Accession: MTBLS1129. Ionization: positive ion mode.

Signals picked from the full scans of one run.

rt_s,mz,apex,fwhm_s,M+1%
330,393.309,3.9e3,2,-
330,146.980,2.9e3,4,-
330,247.894,2.8e3,2,-
330,435.316,2.7e3,3,31
330,311.147,2.6e3,4,-
331,88.953,1.6e4,2,-
331,316.055,1.1e4,2,-
331,318.876,9.6e3,2,-
331,101.951,7.6e3,1,-
331,231.908,7.4e3,35,-
331,361.868,2.8e3,2,-
331,77.038,2.4e3,1,-
331,118.064,1.3e4,117,-
331,457.229,9.3e3,3,29
331,257.979,4.5e3,20,-
331,226.145,4.0e3,3,-
331,539.211,1.6e4,3,23
333,245.917,2.4e3,2,-
333,229.139,3.1e3,15,-
333,247.891,2.8e3,9,-
334,256.168,3.8e3,2,22
334,318.299,7.5e3,3,20
334,272.200,7.3e3,3,-
334,258.281,5.2e3,2,20
335,255.010,2.1e3,24,-
335,185.115,5.3e3,75,-
335,217.104,3.1e3,15,-
335,247.894,2.9e3,3,-
335,219.899,4.5e3,19,-
335,459.381,2.5e3,4,31
336,125.086,2.6e3,18,-
337,440.336,3.7e3,3,25
337,229.142,3.1e3,3,-
337,455.382,1.6e4,3,24
337,175.133,7.1e3,3,9
337,382.317,6.1e3,3,28
337,375.213,3.6e3,3,-
337,103.076,2.4e3,3,-
337,288.923,2.2e3,3,-
338,104.107,3.3e3,3,-
338,253.633,3.0e3,3,28
338,147.034,2.6e3,3,-
338,468.308,1.7e4,3,20
338,321.130,9.2e3,3,20
338,149.060,4.9e3,2,-
338,219.899,4.5e3,19,-
338,312.288,3.7e3,3,24
338,353.079,3.0e3,3,21
338,416.390,3.2e3,3,34
339,263.201,5.0e3,3,-
339,272.936,9.4e3,2,-
339,418.407,2.6e3,3,32
340,217.104,3.6e3,12,-
340,418.402,2.7e3,4,31
340,396.311,6.1e3,3,26
341,389.250,3.2e3,3,-
341,247.894,2.9e3,4,-
341,384.296,3.7e3,3,23
342,350.255,6.7e3,5,28
342,446.312,2.9e3,3,-
342,149.081,2.9e3,4,-
342,229.945,2.2e3,5,-
342,272.936,8.8e3,7,-
342,274.968,2.2e3,11,-
343,241.178,3.1e3,3,-
343,125.083,2.4e3,3,-
343,316.321,2.3e3,3,-
344,279.096,7.5e3,5,-
344,169.045,4.9e3,42,-
344,73.532,3.5e3,190,-
344,247.891,2.8e3,3,-
345,266.284,8.1e3,2,21
345,441.210,2.4e3,3,-
345,322.270,1.1e4,3,20
345,252.269,7.7e3,3,-
345,264.268,6.6e3,3,-
345,149.060,5.2e3,3,-
345,384.240,3.9e3,3,-
346,478.292,6.0e3,6,-
346,306.296,2.2e3,3,-
346,625.245,2.5e3,3,-
346,358.167,3.3e3,3,-
346,509.338,2.7e3,3,30
346,363.148,2.4e3,3,-
347,452.278,5.8e3,3,24
347,359.241,2.7e3,32,-
347,247.891,2.9e3,4,-
347,603.533,2.4e3,68,44
348,416.336,1.2e4,3,24
348,125.085,2.5e3,8,-
348,325.198,2.2e3,3,-
348,266.638,6.6e3,2,28
348,516.307,3.3e3,3,24
349,272.933,8.8e3,4,-
349,374.317,3.6e3,5,27
349,118.122,1.2e4,2,-
349,240.267,2.3e3,3,-
350,502.293,1.5e4,7,25
350,242.285,8.3e3,3,21
351,361.272,7.8e3,4,-
351,659.248,2.8e3,3,30
351,118.065,1.3e4,2,-
351,272.936,8.3e3,4,-
351,277.236,6.2e3,3,19
351,217.107,3.3e3,3,-
351,446.325,2.4e3,3,30
351,258.278,1.2e4,2,20
351,422.325,3.5e3,6,26
351,338.303,2.6e3,3,-
352,258.281,1.2e4,3,21
352,321.262,1.5e4,3,20
352,304.300,9.4e3,3,22
352,432.418,5.1e3,3,30
352,325.198,2.7e3,3,-
352,527.131,1.2e4,3,25
352,257.979,3.8e3,3,-
353,118.122,1.2e4,3,-
353,478.292,5.7e3,3,24
353,125.082,2.7e3,4,-
353,526.291,9.3e3,3,24
353,256.299,5.2e3,4,21
353,385.270,2.9e3,3,27
354,247.891,2.7e3,17,-
354,355.207,2.2e3,3,-
354,524.273,2.5e3,3,-
354,284.295,6.0e3,3,21
354,540.240,2.8e3,3,-
354,497.202,2.7e3,3,31
355,279.647,7.1e3,3,-
355,542.321,3.6e3,3,28
355,270.622,2.3e3,3,-
355,568.341,3.6e3,3,38
355,215.924,2.4e3,5,-
356,566.321,2.5e3,3,-
356,344.315,6.8e3,3,21
356,291.646,5.9e3,3,41
356,291.196,4.2e3,3,-
356,236.999,2.9e3,44,-
356,219.896,3.6e3,3,-
357,257.979,3.9e3,4,-
357,296.295,3.5e3,3,29
357,579.292,3.4e3,4,32
357,635.249,3.1e3,3,30
358,570.281,1.4e4,3,28
358,442.352,1.3e4,3,25
358,482.325,1.2e4,3,23
358,608.229,2.2e3,5,-
358,199.188,4.8e3,98,-
358,301.597,2.3e3,3,-
358,503.187,9.9e3,3,22
358,330.128,9.1e3,4,33
358,548.275,8.3e3,3,26
358,521.197,6.0e3,3,-
358,282.625,5.8e3,3,-
358,564.241,5.8e3,3,25
358,621.302,5.4e3,3,31
358,349.102,4.4e3,3,41
358,301.076,4.2e3,61,-
358,219.899,3.5e3,8,-
358,508.283,2.5e3,3,38
359,643.282,1.6e4,3,32
359,522.280,5.8e3,3,27
359,585.281,2.6e3,3,26
360,361.272,8.7e3,5,25
360,303.646,7.4e3,3,32
360,337.274,4.6e3,5,24
360,590.322,4.2e3,3,30
360,302.214,3.8e3,3,21
360,584.229,3.0e3,4,-
360,479.185,1.5e4,3,21
360,497.198,1.2e4,3,-
360,540.240,1.1e4,3,24
360,270.622,1.0e4,3,-
360,473.198,6.6e3,3,22
360,500.272,5.8e3,3,-
360,258.623,5.4e3,3,-
360,484.283,5.0e3,3,28
360,516.238,4.8e3,3,-
360,313.236,3.2e3,5,-
360,262.633,2.9e3,3,-
360,258.130,2.4e3,16,-
360,312.599,2.2e3,3,-
360,524.274,1.4e4,3,23
361,88.952,1.2e4,3,-
361,318.877,1.0e4,2,-
361,231.910,6.8e3,6,-
361,319.197,5.6e3,2,-
361,273.955,5.3e3,40,-
361,192.942,3.4e3,2,-
361,77.040,2.8e3,2,-
361,604.293,1.7e4,3,25
361,459.355,1.7e4,3,26
361,566.321,1.5e4,3,25
361,520.575,9.4e3,2,-
361,321.622,7.6e3,3,41
361,364.320,6.8e3,6,27
361,271.656,5.4e3,3,46
361,313.635,3.1e3,3,41
361,283.657,2.6e3,4,-
361,177.954,2.2e3,27,-
